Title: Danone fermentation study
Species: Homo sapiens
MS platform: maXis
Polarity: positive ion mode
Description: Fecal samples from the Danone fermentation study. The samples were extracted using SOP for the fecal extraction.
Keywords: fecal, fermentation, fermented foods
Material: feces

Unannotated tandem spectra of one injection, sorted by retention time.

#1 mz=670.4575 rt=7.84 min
m/z (Th) | intensity
670.4553 | 100.0
668.8516 | 2.6
668.4792 | 9.1
667.9905 | 3.3
667.5068 | 12.2
660.4620 | 3.1
660.0013 | 2.9
635.5613 | 2.2
517.3260 | 2.6
476.3322 | 2.2
447.3095 | 3.3
389.2333 | 2.4
365.1522 | 2.8
325.2062 | 2.5
313.1944 | 2.4
302.7178 | 2.6
302.2080 | 6.1
299.0359 | 2.9
274.1842 | 2.6
273.1874 | 5.0
233.1787 | 4.9
215.1452 | 8.4
197.1151 | 2.4
186.1206 | 3.9
175.1348 | 7.0
168.0516 | 2.2
117.0886 | 9.3
115.0734 | 5.2

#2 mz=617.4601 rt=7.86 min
m/z (Th) | intensity
617.4616 | 100.0
615.8840 | 4.3
615.5941 | 9.2
615.4554 | 18.4
614.6021 | 7.7
614.4297 | 8.5
597.4269 | 5.8
535.8032 | 5.2
457.9837 | 3.8
451.3385 | 3.7
441.3420 | 4.5
428.3720 | 8.0
365.1491 | 4.7
354.2454 | 3.7
337.2306 | 6.0
337.1960 | 3.9
332.1833 | 3.8
332.1455 | 4.3
317.1696 | 7.4
281.2227 | 3.7
278.2205 | 4.2
264.1943 | 4.3
251.2406 | 3.7
205.1490 | 3.8
175.1289 | 4.5
135.0880 | 4.2
106.0758 | 3.9
87.0402 | 6.8

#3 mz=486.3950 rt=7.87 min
m/z (Th) | intensity
486.3988 | 100.0
484.3668 | 6.2
484.2427 | 6.7
483.3361 | 10.5
473.5276 | 7.2
469.3618 | 15.1
466.4032 | 8.2
452.3277 | 6.7
451.3594 | 8.5
396.3736 | 9.5
339.1186 | 6.7
317.9765 | 7.7
273.0529 | 8.5
272.1697 | 9.5
263.2118 | 13.6
213.1685 | 5.9
193.1559 | 8.5
173.1202 | 6.7
163.1080 | 7.7
159.1071 | 6.9
153.0886 | 9.5
151.1059 | 7.2
149.1344 | 10.5
135.1172 | 9.2
121.0974 | 5.9
111.0392 | 6.2
97.0994 | 8.5
84.0901 | 8.5

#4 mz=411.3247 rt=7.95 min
m/z (Th) | intensity
411.3258 | 100.0
409.3523 | 11.9
409.3047 | 9.4
395.3224 | 5.3
393.3378 | 7.6
391.3372 | 6.1
391.2886 | 5.7
380.2251 | 7.0
377.3183 | 4.9
357.8266 | 5.3
283.1159 | 6.4
275.2734 | 5.5
273.1349 | 8.2
271.1690 | 5.3
247.2099 | 4.9
239.1783 | 5.3
236.2455 | 5.5
227.1857 | 12.7
197.1344 | 7.8
193.1574 | 4.9
189.1274 | 4.9
173.1029 | 4.9
151.0755 | 5.5
148.1233 | 4.7
147.1176 | 10.4
109.1020 | 10.4
97.1008 | 6.8
96.0874 | 8.2

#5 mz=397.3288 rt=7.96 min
m/z (Th) | intensity
397.3295 | 100.0
395.3614 | 4.2
395.3052 | 2.1
395.2495 | 1.9
395.1982 | 1.8
383.3271 | 2.3
381.3156 | 4.2
379.2560 | 2.0
363.3032 | 2.1
328.8169 | 2.2
286.8306 | 2.8
284.2340 | 2.9
254.2522 | 1.6
253.1688 | 1.9
242.1926 | 2.2
233.1940 | 1.7
188.0033 | 2.1
186.1366 | 1.8
173.1225 | 1.9
166.0855 | 1.6
161.1378 | 1.9
146.1078 | 2.0
137.1311 | 1.7
135.1146 | 1.6
109.1008 | 2.0
95.0462 | 1.8
91.0486 | 1.9
81.0675 | 2.3

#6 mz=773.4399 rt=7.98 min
m/z (Th) | intensity
773.4297 | 2.5
771.5753 | 4.8
770.5477 | 2.9
769.5627 | 3.8
769.5351 | 2.7
759.5621 | 2.4
693.9987 | 4.3
461.3280 | 9.9
460.3281 | 31.2
459.3237 | 100.0
457.3040 | 2.9
338.1028 | 6.4
337.1056 | 28.0
335.2218 | 2.6
275.2083 | 2.2

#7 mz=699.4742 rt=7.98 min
m/z (Th) | intensity
699.4755 | 100.0
697.5034 | 22.1
697.4540 | 15.2
696.9943 | 17.1
696.4937 | 8.1
540.4573 | 8.9
471.1954 | 6.5
460.3330 | 6.4
459.3205 | 8.5
438.8034 | 4.6
414.6833 | 4.6
411.2057 | 4.9
403.2478 | 6.8
401.2280 | 10.1
349.1783 | 4.9
337.1195 | 7.6
311.3011 | 4.8
306.2869 | 5.7
302.2191 | 5.4
249.2695 | 5.7
233.1754 | 11.8
227.1220 | 6.0
186.1235 | 4.8
186.0833 | 4.8
175.1313 | 9.5
161.1363 | 5.2
117.0905 | 17.7
95.0498 | 5.2

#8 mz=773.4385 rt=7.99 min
m/z (Th) | intensity
773.4360 | 4.9
771.5403 | 2.3
770.5576 | 2.6
693.9927 | 2.0
461.3170 | 4.8
460.3290 | 39.6
459.3241 | 100.0
338.1058 | 5.6
337.1064 | 26.7
117.0899 | 2.4

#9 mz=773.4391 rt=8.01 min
m/z (Th) | intensity
773.4405 | 4.9
771.7012 | 5.1
771.5620 | 4.5
770.5472 | 8.8
769.5795 | 5.8
769.5184 | 4.9
699.3116 | 8.1
693.9841 | 12.9
491.3075 | 6.4
464.3277 | 4.9
461.3293 | 15.9
460.3270 | 46.2
459.3236 | 100.0
459.2622 | 5.1
458.3172 | 4.9
457.3113 | 5.8
365.2323 | 6.0
365.1456 | 4.7
338.1197 | 5.4
337.1046 | 28.9
332.7183 | 4.6
332.3367 | 4.3
315.9445 | 4.9
281.2072 | 4.5
265.1058 | 6.2
187.1497 | 4.7
173.1275 | 8.0
136.1136 | 4.5

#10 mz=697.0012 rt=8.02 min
m/z (Th) | intensity
696.9996 | 100.0
695.4781 | 46.8
694.6296 | 18.6
694.4637 | 32.4
693.4819 | 34.6
679.4879 | 18.1
661.4810 | 19.2
653.4495 | 19.7
621.4476 | 25.0
619.3946 | 20.2
563.3851 | 19.2
447.2910 | 45.8
343.1808 | 19.7
337.1017 | 31.4
331.2008 | 24.5
311.3059 | 26.6
302.2083 | 38.3
291.2133 | 21.3
273.1841 | 23.4
267.1560 | 28.2
251.1637 | 19.7
244.1674 | 53.7
233.1788 | 19.7
215.1419 | 62.3
186.1232 | 27.1
175.1388 | 38.8
117.0917 | 75.5
117.0587 | 20.7

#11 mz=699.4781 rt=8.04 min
m/z (Th) | intensity
699.4761 | 100.0
697.5002 | 6.2
697.0055 | 15.9
696.5181 | 4.3
696.4592 | 2.1
689.0028 | 2.1
688.4848 | 4.9
563.3753 | 2.6
545.3726 | 2.3
447.2892 | 3.0
445.2741 | 1.7
389.2544 | 4.5
360.2491 | 4.3
351.2972 | 1.8
349.1831 | 7.1
331.7306 | 2.0
331.2052 | 2.9
273.1833 | 5.2
244.1656 | 3.4
215.1471 | 7.1
186.1241 | 7.4
177.1156 | 3.0
175.1329 | 3.2
161.1294 | 2.0
153.0908 | 1.9
117.0912 | 4.1
101.0734 | 1.9
81.0320 | 3.6

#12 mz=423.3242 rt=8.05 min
m/z (Th) | intensity
423.3277 | 100.0
421.3640 | 9.8
421.2935 | 10.6
421.2561 | 16.7
408.3244 | 8.6
406.3143 | 7.5
375.1612 | 11.5
365.3426 | 10.3
365.2103 | 9.2
334.3328 | 12.4
285.2219 | 8.6
257.0683 | 9.2
254.2033 | 10.1
231.2120 | 7.2
215.1819 | 9.2
211.1082 | 10.1
207.1040 | 8.3
205.0787 | 8.0
197.1000 | 7.8
159.1165 | 8.0
152.9949 | 7.2
149.1339 | 13.5
149.0952 | 7.2
145.1016 | 8.0
139.1129 | 7.5
127.1159 | 8.9
109.1012 | 11.5
95.0849 | 8.3

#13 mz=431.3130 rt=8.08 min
m/z (Th) | intensity
431.3146 | 100.0
429.3641 | 3.5
429.2814 | 6.1
428.5126 | 4.0
428.3094 | 3.7
415.3578 | 5.3
414.3456 | 2.6
413.3257 | 3.0
411.3674 | 6.5
369.3493 | 3.7
313.2579 | 2.4
287.2885 | 3.6
283.2119 | 2.9
281.1127 | 2.7
255.2118 | 2.6
237.1669 | 3.3
231.1381 | 2.5
203.1836 | 3.1
182.1123 | 2.6
179.1034 | 6.5
177.1290 | 2.4
165.0901 | 7.2
158.1010 | 2.3
148.0751 | 2.6
135.1216 | 7.1
127.0730 | 3.0
121.0987 | 2.4
81.0686 | 5.7

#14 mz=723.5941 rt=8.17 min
m/z (Th) | intensity
723.6022 | 100.0
721.5995 | 5.5
721.4838 | 16.0
721.4438 | 11.5
721.3904 | 6.8
721.0585 | 6.2
720.9648 | 7.8
720.4867 | 17.1
667.3282 | 5.5
561.3784 | 8.7
397.2918 | 6.1
389.2686 | 7.2
349.2520 | 8.4
337.1017 | 8.7
285.0107 | 5.0
237.1358 | 5.5
233.1760 | 8.0
215.1465 | 13.6
197.1247 | 7.1
175.1357 | 11.5
141.0901 | 7.5
117.0890 | 8.0
99.0818 | 11.8
81.0692 | 5.3

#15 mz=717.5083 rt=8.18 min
m/z (Th) | intensity
717.5139 | 15.1
715.5486 | 15.9
715.4841 | 20.8
714.4048 | 8.5
679.4312 | 7.8
677.4427 | 7.9
531.3633 | 7.6
447.2999 | 9.2
389.2725 | 7.4
371.2273 | 9.2
349.1923 | 7.6
337.1054 | 7.2
302.2136 | 8.9
291.2064 | 8.9
273.1871 | 22.1
249.2366 | 7.4
244.1670 | 14.6
233.1703 | 15.7
227.1283 | 12.7
215.1476 | 22.7
186.1096 | 7.4
175.1364 | 29.0
166.0999 | 7.6
118.0905 | 7.4
117.0912 | 100.0
101.0955 | 14.6
99.0795 | 7.6
81.0298 | 15.3

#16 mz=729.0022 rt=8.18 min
m/z (Th) | intensity
729.0002 | 100.0
727.4148 | 2.3
727.0280 | 5.6
726.6024 | 4.0
726.5239 | 17.1
726.0228 | 13.3
725.6877 | 2.8
725.6096 | 3.8
725.5560 | 6.8
725.5052 | 2.5
717.5172 | 2.3
685.4349 | 2.7
679.4606 | 2.3
429.2752 | 2.3
413.3011 | 4.1
412.2804 | 4.2
371.2404 | 2.6
365.1397 | 2.4
337.1043 | 2.7
321.0562 | 2.3
233.1732 | 6.8
215.1449 | 3.2
215.1242 | 2.4
175.1314 | 4.5
117.0908 | 13.6
115.0754 | 2.3
87.0415 | 2.7
82.0317 | 3.1

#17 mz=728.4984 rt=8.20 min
m/z (Th) | intensity
728.4971 | 100.0
726.8956 | 2.6
726.5234 | 9.0
726.0231 | 14.8
725.8355 | 3.3
725.5130 | 5.1
725.4509 | 2.5
725.1934 | 2.5
724.3943 | 2.0
718.0038 | 2.5
711.5651 | 2.6
686.4456 | 1.8
621.3954 | 2.8
505.3526 | 1.7
430.2794 | 1.8
423.3643 | 2.2
413.2861 | 2.1
332.2126 | 1.9
331.2169 | 2.1
302.7065 | 2.7
291.2168 | 2.6
273.1811 | 1.9
244.1675 | 2.3
233.1713 | 3.8
215.1468 | 2.7
175.1323 | 6.0
117.0899 | 7.6
101.0690 | 2.2

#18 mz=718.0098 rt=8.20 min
m/z (Th) | intensity
716.4789 | 26.2
715.5229 | 37.7
715.4656 | 19.2
679.4578 | 13.7
563.3801 | 14.4
505.3486 | 23.6
487.3303 | 23.6
447.2893 | 18.8
311.0014 | 19.5
291.2187 | 23.6
273.1903 | 34.5
271.2115 | 27.5
244.1647 | 27.8
233.1750 | 42.5
215.1445 | 87.5
206.1394 | 14.1
186.1220 | 53.0
181.1262 | 17.9
176.1410 | 15.6
175.1337 | 61.3
157.1205 | 27.5
131.0354 | 15.6
118.0968 | 16.9
117.0909 | 100.0
108.0875 | 17.2
99.0801 | 19.8
87.0438 | 20.8
81.0305 | 37.4

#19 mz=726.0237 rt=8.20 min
m/z (Th) | intensity
726.0187 | 100.0
724.4989 | 23.7
724.4584 | 26.4
724.4091 | 21.4
723.6077 | 57.2
723.5399 | 56.5
723.4955 | 28.1
723.4147 | 21.4
723.3990 | 18.7
719.1890 | 22.7
715.0425 | 17.4
622.3284 | 16.7
621.4133 | 15.4
505.3194 | 21.4
503.3059 | 16.0
323.2217 | 15.4
302.2065 | 19.4
273.1842 | 16.0
244.1678 | 23.4
233.1741 | 22.4
215.1493 | 24.7
186.1315 | 28.8
175.1320 | 36.4
157.1215 | 21.7
146.1136 | 15.7
117.0906 | 49.8
101.0946 | 14.7
81.0311 | 24.4

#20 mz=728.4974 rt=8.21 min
m/z (Th) | intensity
728.4998 | 100.0
726.5270 | 15.2
726.0256 | 15.3
725.5924 | 2.7
725.5176 | 6.6
725.4183 | 1.8
724.9882 | 2.3
718.0117 | 1.9
717.5116 | 3.7
621.4165 | 3.4
563.3802 | 3.5
447.2945 | 3.7
371.2371 | 2.0
360.2519 | 2.1
331.2202 | 2.6
313.2018 | 2.2
274.1872 | 2.0
273.1875 | 6.2
244.1714 | 3.0
233.1777 | 4.9
215.1458 | 4.3
215.1276 | 2.2
186.1250 | 3.5
175.1342 | 10.7
117.0904 | 11.0
87.0405 | 2.3
81.0681 | 1.8

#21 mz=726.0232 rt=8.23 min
m/z (Th) | intensity
726.0212 | 100.0
724.4771 | 28.1
724.3956 | 40.6
724.0341 | 10.9
723.5910 | 42.3
723.4961 | 37.7
723.3904 | 68.9
722.5894 | 73.8
722.5031 | 14.3
717.5351 | 13.4
667.3383 | 15.1
525.3687 | 11.5
505.3257 | 13.6
447.2990 | 15.1
389.2439 | 17.7
331.7252 | 17.4
291.2209 | 12.8
273.1862 | 26.2
271.2143 | 11.1
244.1634 | 16.2
234.1782 | 11.7
233.1711 | 13.6
215.1488 | 27.2
186.1290 | 14.7
175.1322 | 23.8
117.0902 | 51.1
115.0770 | 14.5
87.0413 | 10.9

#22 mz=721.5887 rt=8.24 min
m/z (Th) | intensity
721.5876 | 100.0
719.4799 | 11.1
718.5784 | 4.4
680.4768 | 4.9
622.4328 | 4.9
621.4205 | 7.8
564.3690 | 5.4
563.3817 | 5.9
505.3321 | 6.0
447.3017 | 6.0
389.2495 | 7.0
306.2142 | 4.7
302.7137 | 5.3
273.1875 | 13.6
244.1669 | 6.1
233.1779 | 10.3
215.1416 | 13.6
186.1245 | 9.6
186.1007 | 4.6
176.1337 | 5.4
175.1301 | 12.4
159.1378 | 5.4
133.0873 | 5.2
118.0952 | 5.7
117.0904 | 29.8
115.0741 | 12.4
99.0814 | 5.5
81.0297 | 5.4

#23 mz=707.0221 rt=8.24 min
m/z (Th) | intensity
705.4985 | 19.7
705.4494 | 39.0
704.6421 | 15.2
703.6439 | 39.3
703.5388 | 24.8
703.4949 | 23.8
651.3277 | 28.9
579.9877 | 14.5
537.3536 | 12.8
467.3578 | 14.1
366.1429 | 13.1
365.1393 | 91.4
349.2616 | 18.3
271.1953 | 17.6
233.1756 | 84.5
204.1552 | 16.9
195.1477 | 13.1
193.1461 | 14.5
184.0769 | 20.7
175.1350 | 100.0
157.1229 | 12.4
149.0941 | 12.8
146.1139 | 17.6
145.1027 | 14.8
137.1060 | 23.8
117.0910 | 97.2
115.0752 | 22.1
108.0873 | 74.5

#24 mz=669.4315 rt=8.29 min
m/z (Th) | intensity
669.4294 | 100.0
667.5125 | 14.4
667.4572 | 21.6
666.9520 | 30.2
666.6254 | 4.9
666.4737 | 11.8
646.4339 | 9.5
621.4124 | 5.2
601.4428 | 5.1
600.4271 | 8.3
599.4313 | 13.2
410.2271 | 6.4
365.1235 | 4.9
359.1961 | 4.4
341.1583 | 4.5
311.2834 | 7.3
296.9649 | 4.5
295.2277 | 6.9
287.1891 | 7.4
261.1794 | 4.3
229.1460 | 13.1
200.1241 | 5.7
200.0849 | 4.4
173.0813 | 6.5
157.1204 | 6.3
157.0858 | 4.4
101.0695 | 7.3
87.0441 | 36.0

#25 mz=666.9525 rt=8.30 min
m/z (Th) | intensity
666.9493 | 100.0
664.9889 | 5.0
664.6022 | 10.6
664.4626 | 16.2
664.3719 | 7.6
663.4707 | 13.5
663.4165 | 9.5
646.9255 | 6.2
646.4096 | 5.0
640.4387 | 5.3
630.2091 | 5.1
621.4230 | 5.4
599.4395 | 8.9
423.3412 | 5.0
409.2173 | 5.7
403.7915 | 6.1
311.3010 | 7.3
258.1747 | 7.4
229.1426 | 9.8
203.1241 | 9.5
200.1274 | 13.2
193.0723 | 5.1
151.1160 | 4.8
145.0859 | 9.2
133.0836 | 6.4
88.0465 | 7.6
87.0433 | 73.0

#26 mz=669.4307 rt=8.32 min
m/z (Th) | intensity
669.4328 | 100.0
667.5065 | 15.2
667.4570 | 17.3
666.9530 | 22.5
666.4372 | 3.5
661.4575 | 2.5
599.4332 | 4.3
535.4330 | 2.3
533.3506 | 3.5
531.3324 | 2.5
499.0390 | 2.9
366.0831 | 2.6
357.2749 | 2.7
337.0949 | 2.3
316.7126 | 2.3
311.2968 | 4.7
305.1555 | 3.2
296.2136 | 2.7
287.6908 | 3.0
267.2162 | 2.6
258.1629 | 3.8
229.1456 | 3.0
227.1328 | 3.2
203.1285 | 2.3
200.1232 | 2.5
117.0954 | 3.2
87.0429 | 17.9
81.0308 | 4.3

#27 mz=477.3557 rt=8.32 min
m/z (Th) | intensity
477.3564 | 100.0
475.8083 | 1.8
475.3703 | 3.3
475.3130 | 1.8
475.2737 | 2.0
474.2872 | 2.9
438.3160 | 1.6
437.3339 | 2.4
428.3139 | 1.9
424.7334 | 1.8
374.0978 | 1.6
363.1750 | 1.8
349.2148 | 1.6
327.2725 | 2.4
321.2846 | 1.6
296.1268 | 1.6
295.2256 | 2.2
259.0968 | 2.0
256.3030 | 1.9
250.2378 | 2.2
237.2208 | 1.6
215.1730 | 2.2
197.1124 | 1.7
193.0865 | 1.5
184.0260 | 1.4
164.1508 | 2.0
95.0466 | 2.2
79.0554 | 1.4

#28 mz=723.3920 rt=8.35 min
m/z (Th) | intensity
723.3911 | 100.0
721.5783 | 8.1
721.4996 | 8.8
721.4103 | 10.3
720.5250 | 9.5
719.5547 | 6.1
719.4821 | 8.5
704.5640 | 3.4
668.3276 | 10.8
667.3276 | 14.1
612.2643 | 6.8
611.2551 | 7.2
556.2119 | 2.9
555.2021 | 10.4
544.3603 | 3.1
521.2723 | 3.5
505.3288 | 3.4
499.1453 | 4.4
481.1339 | 5.6
451.3380 | 3.7
443.0701 | 3.5
425.3586 | 3.8
338.1086 | 3.4
337.1069 | 41.5
169.1511 | 2.8
117.0902 | 9.1
111.0860 | 3.2
99.0793 | 3.0

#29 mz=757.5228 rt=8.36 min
m/z (Th) | intensity
757.5220 | 100.0
755.5546 | 19.3
755.4333 | 2.0
755.2993 | 1.6
755.0446 | 17.5
754.6237 | 1.9
754.5460 | 3.7
753.5598 | 3.1
753.5066 | 1.8
746.5208 | 2.2
735.3230 | 1.9
534.8640 | 1.5
389.2429 | 1.5
365.1399 | 19.6
293.2083 | 2.3
292.2151 | 2.2
291.2097 | 1.6
255.1556 | 1.4
244.1626 | 3.6
234.1748 | 1.8
215.1501 | 3.2
186.1259 | 2.3
186.0952 | 1.4
184.0718 | 4.4
133.1339 | 1.6
117.0908 | 6.4
81.0300 | 3.5

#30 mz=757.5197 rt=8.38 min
m/z (Th) | intensity
757.5184 | 100.0
755.5555 | 22.2
755.0447 | 13.8
754.5445 | 3.2
754.4905 | 1.5
746.5262 | 2.6
711.9573 | 1.6
679.4489 | 2.0
677.4556 | 1.5
641.4570 | 1.4
621.4310 | 2.4
457.3040 | 1.2
447.2990 | 3.7
445.2742 | 1.5
389.2828 | 2.4
365.1336 | 6.6
331.2239 | 2.3
273.1853 | 2.0
264.1816 | 1.6
259.2390 | 1.6
244.1677 | 2.8
233.1729 | 1.5
215.1421 | 2.6
175.1323 | 4.1
117.0917 | 4.6
99.0785 | 1.5
87.0458 | 1.9
81.0303 | 1.6

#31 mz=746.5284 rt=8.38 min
m/z (Th) | intensity
744.8557 | 25.1
744.8177 | 25.3
744.5135 | 43.0
743.5233 | 30.1
743.1710 | 12.0
487.3143 | 12.4
447.2916 | 13.3
360.2466 | 12.4
331.2230 | 14.2
313.2078 | 15.1
309.2320 | 14.8
302.2094 | 13.5
292.2163 | 13.8
291.2198 | 18.3
273.1863 | 47.8
255.1560 | 18.3
244.1679 | 44.3
235.1638 | 12.9
233.1758 | 57.9
215.1451 | 64.0
186.1243 | 44.3
184.0753 | 15.5
176.1367 | 15.5
175.1317 | 53.5
157.1147 | 14.6
117.0899 | 100.0
99.0792 | 15.3
81.0271 | 15.5

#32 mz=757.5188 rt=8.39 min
m/z (Th) | intensity
757.5195 | 100.0
755.5468 | 13.6
755.0441 | 14.2
754.9755 | 1.4
754.5494 | 1.2
753.5563 | 1.8
747.0276 | 1.7
746.5339 | 2.5
713.9591 | 1.8
711.9619 | 2.2
679.4608 | 1.8
661.4455 | 1.2
505.3423 | 1.3
447.2927 | 1.9
390.2593 | 1.7
389.2719 | 1.5
365.1391 | 3.9
338.1123 | 1.4
331.2104 | 1.3
302.2081 | 1.5
273.1880 | 1.6
233.1782 | 1.6
215.1423 | 2.7
186.1260 | 2.7
175.1328 | 2.9
117.0908 | 6.0
101.0961 | 1.5
81.0344 | 1.4

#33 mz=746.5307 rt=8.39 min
m/z (Th) | intensity
744.8446 | 20.4
744.5225 | 11.0
743.5330 | 21.7
743.4454 | 10.1
738.5071 | 8.3
737.5007 | 15.5
679.4527 | 15.6
545.3552 | 9.7
505.3333 | 13.7
447.2950 | 19.7
349.2602 | 9.3
337.1053 | 12.3
331.2237 | 17.6
313.1994 | 18.1
302.2043 | 22.8
291.2198 | 16.1
273.1880 | 29.5
244.1645 | 47.0
233.1743 | 38.3
215.1506 | 36.3
186.1227 | 28.8
176.1358 | 11.5
175.1319 | 67.7
159.1414 | 12.1
157.1144 | 9.7
117.0909 | 100.0
87.0422 | 8.8
81.0289 | 24.0

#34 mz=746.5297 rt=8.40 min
m/z (Th) | intensity
744.8293 | 12.7
744.5298 | 10.9
743.8443 | 11.5
743.5347 | 8.9
743.4983 | 9.1
621.4250 | 9.4
563.3583 | 7.9
545.3629 | 14.8
505.3289 | 18.9
448.3029 | 12.3
447.2990 | 14.1
360.2507 | 10.2
349.2542 | 9.0
331.2128 | 11.0
313.2020 | 9.6
302.2118 | 10.2
291.2175 | 17.3
273.1893 | 33.9
244.1688 | 24.6
233.1765 | 24.3
215.1450 | 35.2
186.1223 | 18.6
175.1348 | 47.1
157.1068 | 12.5
117.0909 | 100.0
115.0754 | 12.3
101.0954 | 13.4
81.0304 | 11.3

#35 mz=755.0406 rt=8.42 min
m/z (Th) | intensity
755.0410 | 100.0
752.5269 | 13.3
751.5275 | 25.7
747.0410 | 13.8
737.5077 | 15.2
713.9481 | 16.4
711.9548 | 19.7
680.4598 | 11.4
679.4565 | 21.4
621.4178 | 25.7
563.3762 | 19.7
505.3497 | 11.4
447.2926 | 22.3
389.2548 | 13.8
365.1424 | 14.0
337.1084 | 16.1
331.2219 | 10.9
302.7068 | 11.6
302.2101 | 15.0
273.1814 | 10.7
244.1658 | 30.1
215.1488 | 14.5
186.1095 | 11.6
184.0759 | 11.4
175.1329 | 26.6
117.0909 | 44.7
101.0938 | 10.9
81.0297 | 17.6

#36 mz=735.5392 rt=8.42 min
m/z (Th) | intensity
733.5379 | 39.6
733.4602 | 20.5
732.5374 | 13.3
689.4464 | 9.7
571.4877 | 17.3
570.4708 | 65.5
443.2584 | 9.9
425.2151 | 9.7
407.3191 | 16.7
349.2578 | 19.4
338.1047 | 11.9
337.0999 | 10.8
291.2153 | 30.4
262.1996 | 23.2
233.1739 | 61.9
204.1530 | 28.1
189.1329 | 9.7
184.0744 | 9.9
175.1322 | 72.3
166.1305 | 16.4
158.0777 | 10.1
157.1275 | 11.0
137.1084 | 22.5
117.0909 | 100.0
115.0759 | 14.2
108.0871 | 14.0
101.0935 | 14.2
99.0792 | 30.6

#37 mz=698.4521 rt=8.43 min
m/z (Th) | intensity
698.4502 | 100.0
696.5444 | 4.8
696.4745 | 18.6
695.9754 | 19.6
695.5302 | 9.5
695.4504 | 2.9
695.0093 | 1.9
694.9677 | 2.1
681.6283 | 2.1
659.4449 | 2.5
646.9167 | 2.4
644.4520 | 2.0
533.3361 | 3.0
457.2874 | 2.3
452.2934 | 2.2
439.2604 | 1.9
423.3388 | 2.6
399.2126 | 1.9
384.3148 | 2.1
337.0995 | 2.0
306.2802 | 3.8
258.1583 | 2.0
233.1796 | 2.9
203.1318 | 2.8
200.1098 | 2.6
155.1101 | 2.7
117.0904 | 4.1
87.0433 | 17.8

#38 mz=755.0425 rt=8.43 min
m/z (Th) | intensity
755.0480 | 100.0
753.5417 | 33.0
753.1011 | 9.7
751.4440 | 8.4
747.5256 | 15.6
747.0325 | 8.4
746.5333 | 16.4
711.9660 | 11.5
563.3752 | 18.3
505.3430 | 15.0
457.3250 | 12.7
447.2942 | 9.7
389.2524 | 12.5
387.2346 | 9.8
365.1379 | 24.8
360.2564 | 7.6
331.2103 | 10.1
302.7082 | 11.5
302.2112 | 7.8
233.1763 | 12.7
215.1457 | 26.5
186.1240 | 8.5
183.1041 | 7.6
175.1337 | 28.8
158.1224 | 7.5
117.0900 | 28.5
115.0755 | 10.1
99.0782 | 19.7

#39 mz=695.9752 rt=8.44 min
m/z (Th) | intensity
695.9777 | 96.9
693.4948 | 28.6
693.4391 | 13.9
692.4948 | 25.7
692.4616 | 13.2
675.4532 | 9.4
646.4737 | 8.4
645.6303 | 9.6
493.3485 | 8.7
429.2860 | 12.5
375.2527 | 10.1
341.1934 | 12.3
337.1107 | 10.3
314.2344 | 10.1
307.9941 | 11.8
289.2838 | 9.9
263.2345 | 8.4
243.2457 | 8.7
229.1399 | 16.6
215.1704 | 8.9
200.1241 | 22.8
198.0830 | 10.3
191.1606 | 9.6
156.1395 | 9.6
117.0925 | 17.1
87.0438 | 100.0
81.0365 | 11.1

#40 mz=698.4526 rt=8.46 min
m/z (Th) | intensity
698.4524 | 100.0
696.5348 | 3.6
696.4785 | 22.3
696.3852 | 2.6
695.9769 | 24.1
695.5402 | 7.4
695.4868 | 4.9
679.4525 | 2.3
675.9594 | 3.2
675.4419 | 2.9
421.2486 | 1.6
383.2036 | 1.6
306.2794 | 4.8
288.1480 | 1.8
287.1826 | 1.7
261.1719 | 1.7
259.1693 | 1.7
258.1621 | 6.2
229.1382 | 5.0
227.1263 | 3.2
204.1328 | 2.2
203.1297 | 4.4
200.1209 | 10.4
117.0923 | 3.2
101.0950 | 1.6
88.0460 | 2.3
87.0442 | 15.8
81.0289 | 4.1

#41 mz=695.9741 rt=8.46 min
m/z (Th) | intensity
695.9752 | 95.4
693.9993 | 11.4
693.4936 | 40.3
692.4589 | 7.0
675.9501 | 8.5
675.4509 | 13.2
650.3784 | 6.8
591.3784 | 17.5
533.3297 | 9.5
405.1414 | 7.1
364.1659 | 6.6
349.2545 | 8.5
343.7606 | 6.4
321.2415 | 9.0
316.2158 | 7.3
258.1654 | 11.0
230.1451 | 6.6
229.1411 | 18.6
203.1254 | 17.8
200.1198 | 9.3
175.1313 | 13.9
157.0998 | 9.5
101.0684 | 9.0
88.0463 | 11.2
87.0437 | 100.0

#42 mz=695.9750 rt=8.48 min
m/z (Th) | intensity
695.9781 | 100.0
694.4485 | 8.2
693.5228 | 29.5
693.4021 | 9.2
692.4991 | 11.3
676.4465 | 7.5
675.9658 | 7.5
589.3679 | 7.5
535.3609 | 8.0
457.2809 | 7.9
425.3801 | 7.5
417.2592 | 8.0
387.2196 | 7.5
384.3349 | 8.8
371.2504 | 12.3
345.2256 | 8.6
341.1956 | 8.0
287.1832 | 13.8
258.1641 | 17.4
233.1683 | 9.8
229.1416 | 15.9
218.1412 | 7.3
200.1228 | 23.8
139.0694 | 9.6
87.0438 | 84.3

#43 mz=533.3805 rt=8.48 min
m/z (Th) | intensity
533.3819 | 100.0
531.3892 | 10.0
531.3446 | 2.1
530.3593 | 2.1
530.3065 | 2.0
517.4666 | 2.4
514.8666 | 1.3
406.1553 | 2.0
377.3541 | 1.5
377.2212 | 1.3
347.1653 | 1.3
307.1469 | 1.3
299.3035 | 1.8
298.1678 | 1.4
291.0807 | 1.6
283.2787 | 1.4
282.2812 | 9.9
281.2907 | 3.8
278.2123 | 1.3
247.9973 | 1.5
239.1424 | 1.4
205.0847 | 1.3
177.1086 | 1.6
163.1154 | 1.3
154.1282 | 1.4
138.0927 | 2.4
117.0891 | 1.4
77.0056 | 1.2

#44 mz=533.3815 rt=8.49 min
m/z (Th) | intensity
533.3816 | 100.0
531.3971 | 16.4
531.3112 | 6.9
530.7623 | 3.6
530.4295 | 2.2
500.1794 | 2.0
485.3442 | 2.3
471.3441 | 2.0
419.3269 | 2.0
314.9770 | 1.8
311.2452 | 2.5
309.1944 | 2.1
302.2715 | 2.3
299.3132 | 2.2
282.2815 | 23.8
267.1227 | 2.3
265.1612 | 1.8
250.2580 | 2.5
249.1497 | 2.1
242.1870 | 2.0
193.1138 | 1.8
174.1528 | 4.4
149.1346 | 2.5
144.0819 | 2.3
137.0968 | 1.8
128.1046 | 2.7
122.1073 | 1.8
121.0998 | 1.8

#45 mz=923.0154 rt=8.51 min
m/z (Th) | intensity
923.0128 | 100.0
807.9976 | 2.9
790.9923 | 8.2
789.9893 | 65.0
678.9794 | 10.9
677.9761 | 52.5
675.9849 | 6.6
657.9713 | 5.5
566.9609 | 3.5
565.9611 | 20.8
563.9607 | 3.9
545.9600 | 4.7
543.9598 | 5.2
453.9503 | 13.7
451.9550 | 5.0
433.9420 | 6.3
431.9467 | 3.4
341.9359 | 5.0
321.9287 | 16.9
319.9323 | 5.8
250.9119 | 4.8
248.9167 | 7.0
247.9324 | 15.9
245.9368 | 5.7
229.9222 | 7.2
227.9283 | 3.0

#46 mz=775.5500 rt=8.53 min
m/z (Th) | intensity
773.5740 | 41.1
773.5067 | 25.4
772.6004 | 16.3
772.5177 | 20.7
693.9891 | 75.2
545.3685 | 14.4
534.3962 | 14.1
435.2261 | 13.5
429.2829 | 21.9
412.3882 | 15.4
389.2562 | 14.7
337.1047 | 32.0
315.9393 | 13.5
313.2008 | 12.2
302.2106 | 33.2
291.2133 | 19.1
273.1877 | 51.1
244.1677 | 23.8
233.1744 | 28.2
215.1446 | 50.1
187.1296 | 18.2
186.1270 | 22.9
175.1326 | 36.4
117.0907 | 100.0
115.0732 | 16.0
101.0956 | 17.9
100.0833 | 21.6
81.0295 | 15.7

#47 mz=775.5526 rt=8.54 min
m/z (Th) | intensity
773.6240 | 11.0
773.5716 | 25.7
773.5223 | 17.4
772.5471 | 11.2
771.5417 | 17.4
695.0201 | 10.2
693.9937 | 33.6
683.9934 | 11.3
429.2929 | 13.2
425.3129 | 11.0
389.2477 | 12.3
371.2411 | 12.3
349.2650 | 9.8
337.1057 | 31.0
311.2078 | 12.7
302.7076 | 9.8
302.1905 | 10.6
291.2177 | 20.8
273.1906 | 27.2
244.1694 | 21.7
233.1730 | 17.4
215.1443 | 47.1
186.1222 | 24.8
175.1315 | 44.6
117.0910 | 100.0
101.0973 | 12.1
99.0812 | 24.6
81.0300 | 15.7

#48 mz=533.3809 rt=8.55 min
m/z (Th) | intensity
533.3839 | 100.0
531.4227 | 3.0
531.3802 | 7.3
530.4280 | 1.9
530.3516 | 1.5
526.7017 | 1.7
429.2758 | 1.3
423.3640 | 1.3
365.0196 | 1.3
357.1525 | 1.4
338.8954 | 1.5
307.2758 | 1.3
299.3131 | 2.5
283.2960 | 1.7
282.2787 | 14.3
281.2966 | 1.5
281.2356 | 1.3
268.0869 | 1.3
265.0987 | 2.0
260.1155 | 1.8
241.2193 | 1.6
213.7524 | 1.9
211.1702 | 1.3
183.2082 | 1.7
159.1373 | 1.4
128.1089 | 2.9
99.0782 | 1.6
81.0323 | 1.5

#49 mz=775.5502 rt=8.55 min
m/z (Th) | intensity
773.5511 | 11.9
772.6296 | 10.1
771.5539 | 18.7
693.9853 | 60.4
505.3498 | 18.5
407.3117 | 11.6
389.7787 | 10.6
389.2538 | 18.1
360.7576 | 9.9
360.2491 | 16.2
349.2615 | 9.9
337.1015 | 16.2
331.2097 | 12.3
313.1951 | 25.9
302.7136 | 19.6
302.2051 | 20.0
273.1846 | 52.2
273.1500 | 11.4
244.1641 | 24.3
234.1741 | 12.9
233.1778 | 46.1
215.1459 | 41.0
186.1250 | 26.9
175.1332 | 88.0
157.1217 | 15.1
157.1000 | 20.0
117.0906 | 100.0
115.0757 | 10.8

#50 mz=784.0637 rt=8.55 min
m/z (Th) | intensity
784.0618 | 100.0
782.5526 | 8.2
782.0881 | 8.5
781.5887 | 27.1
781.5198 | 10.5
781.4516 | 7.3
780.5135 | 12.0
776.0627 | 7.7
750.5934 | 16.9
706.9039 | 6.9
622.4327 | 6.7
606.5426 | 8.5
589.5371 | 7.3
588.5402 | 19.0
568.5258 | 9.9
389.2657 | 14.1
365.1309 | 8.9
338.1051 | 7.9
260.2372 | 28.3
244.2103 | 6.5
244.1641 | 20.4
243.2136 | 12.7
233.1754 | 11.1
215.1442 | 11.5
175.1329 | 26.7
117.0907 | 35.4
87.0437 | 6.7
81.0306 | 9.9

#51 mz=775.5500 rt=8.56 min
m/z (Th) | intensity
773.5577 | 11.3
772.5993 | 5.9
771.5840 | 5.7
694.9922 | 5.5
693.9883 | 26.1
621.4229 | 10.5
563.3789 | 8.4
465.3454 | 5.7
447.2963 | 6.8
418.2997 | 8.0
389.2539 | 9.3
337.1124 | 6.2
331.2249 | 10.4
291.2169 | 24.0
273.1868 | 29.4
244.1680 | 40.7
233.1738 | 34.0
215.1456 | 43.4
186.1257 | 38.8
176.1398 | 7.6
175.1331 | 51.9
157.1251 | 10.1
118.0914 | 15.6
117.0905 | 100.0
115.0777 | 13.4
101.0965 | 16.7
99.0816 | 11.6
81.0311 | 13.4
